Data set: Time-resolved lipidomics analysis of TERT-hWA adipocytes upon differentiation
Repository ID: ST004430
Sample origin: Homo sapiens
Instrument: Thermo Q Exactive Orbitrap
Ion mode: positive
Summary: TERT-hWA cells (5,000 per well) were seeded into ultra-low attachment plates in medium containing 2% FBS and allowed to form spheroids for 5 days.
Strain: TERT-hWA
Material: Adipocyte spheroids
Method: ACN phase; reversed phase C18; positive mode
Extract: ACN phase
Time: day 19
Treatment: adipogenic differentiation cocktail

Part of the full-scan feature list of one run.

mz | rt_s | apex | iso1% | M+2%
307.304 | 135 | 3.0e4 | - | -
374.290 | 135 | 2.9e4 | - | -
323.190 | 135 | 2.7e4 | - | -
338.269 | 135 | 2.2e4 | - | -
430.854 | 135 | 2.2e4 | - | -
426.802 | 135 | 2.1e4 | - | -
326.254 | 135 | 2.0e4 | - | -
350.254 | 135 | 1.7e4 | - | -
264.254 | 138 | 1.7e5 | - | -
258.279 | 138 | 1.6e5 | - | -
261.243 | 138 | 1.4e5 | - | -
422.348 | 138 | 1.2e5 | - | -
306.852 | 138 | 1.1e5 | - | -
269.209 | 138 | 9.1e4 | - | -
278.269 | 138 | 8.4e4 | - | -
342.301 | 138 | 7.6e4 | - | -
362.853 | 138 | 5.3e4 | - | -
558.403 | 138 | 3.8e4 | - | -
580.417 | 138 | 3.2e4 | - | -
584.295 | 138 | 3.1e4 | - | -
368.810 | 138 | 2.3e4 | - | -
266.197 | 138 | 2.0e4 | - | -
370.332 | 138 | 1.9e4 | - | -
305.246 | 138 | 1.9e4 | - | -
376.285 | 140 | 1.4e5 | - | -
808.543 | 140 | 1.0e5 | - | -
507.370 | 140 | 9.4e4 | - | -
313.216 | 140 | 5.0e4 | - | -
542.427 | 140 | 4.6e4 | - | -
362.866 | 140 | 4.5e4 | - | -
388.343 | 140 | 2.2e4 | - | -
406.784 | 140 | 2.0e4 | - | -
573.304 | 143 | 1.5e5 | - | -
378.322 | 143 | 1.3e5 | - | -
485.357 | 143 | 1.2e5 | - | -
350.291 | 143 | 6.9e4 | - | -
420.260 | 143 | 4.3e4 | - | -
258.243 | 143 | 4.2e4 | - | -
285.064 | 143 | 3.5e4 | - | -
294.170 | 143 | 1.8e4 | - | -
544.341 | 146 | 1.1e5 | - | -
764.516 | 146 | 9.9e4 | - | -
323.220 | 146 | 5.4e4 | - | -
498.401 | 146 | 5.3e4 | - | -
334.295 | 146 | 3.6e4 | - | -
514.878 | 146 | 3.0e4 | - | -
346.296 | 146 | 2.1e4 | - | -
251.128 | 146 | 2.1e4 | - | -
296.863 | 146 | 2.0e4 | - | -
304.895 | 148 | 1.4e5 | - | -
463.343 | 148 | 1.3e5 | - | -
284.870 | 148 | 1.1e5 | - | -
720.490 | 148 | 8.4e4 | - | -
356.910 | 148 | 7.7e4 | - | -
530.406 | 148 | 7.2e4 | - | -
429.319 | 148 | 6.5e4 | - | -
492.365 | 148 | 4.5e4 | - | -
454.375 | 148 | 4.0e4 | - | -
394.296 | 148 | 3.2e4 | - | -
482.856 | 148 | 3.2e4 | - | -
790.590 | 148 | 3.1e4 | - | -
441.331 | 151 | 1.4e5 | - | -
480.354 | 151 | 8.1e4 | - | -
584.438 | 151 | 7.0e4 | - | -
470.351 | 151 | 4.6e4 | 51 | -
410.348 | 151 | 4.0e4 | - | -
332.243 | 151 | 2.2e4 | - | -
419.317 | 154 | 1.4e5 | - | -
820.600 | 154 | 1.0e5 | - | -
570.357 | 154 | 8.8e4 | - | -
336.290 | 154 | 5.1e4 | - | -
309.204 | 154 | 4.4e4 | - | -
324.290 | 154 | 2.8e4 | - | -
390.249 | 154 | 2.5e4 | - | -
520.341 | 156 | 1.2e5 | 31 | -
376.343 | 156 | 9.0e4 | - | -
540.412 | 156 | 8.9e4 | - | -
356.389 | 156 | 6.1e4 | - | -
341.267 | 156 | 5.1e4 | - | -
340.249 | 156 | 4.6e4 | - | -
454.329 | 156 | 2.3e4 | - | -
260.150 | 156 | 1.8e4 | - | -
385.179 | 159 | 1.1e5 | - | -
453.167 | 159 | 4.0e4 | - | -
366.322 | 159 | 3.0e4 | - | -
496.385 | 162 | 1.2e5 | - | -
380.280 | 162 | 9.5e4 | - | -
504.307 | 162 | 8.0e4 | - | -
352.249 | 162 | 5.5e4 | - | -
746.563 | 162 | 4.6e4 | - | -
390.300 | 162 | 2.1e4 | - | -
302.269 | 162 | 2.1e4 | - | -
326.269 | 164 | 1.8e5 | - | -
276.262 | 164 | 3.3e4 | - | -
307.190 | 164 | 2.3e4 | - | -
537.168 | 164 | 2.1e4 | - | -
329.325 | 164 | 2.0e4 | - | -
300.822 | 164 | 1.8e4 | - | -
452.359 | 167 | 1.4e5 | - | -
298.347 | 167 | 5.3e4 | - | -
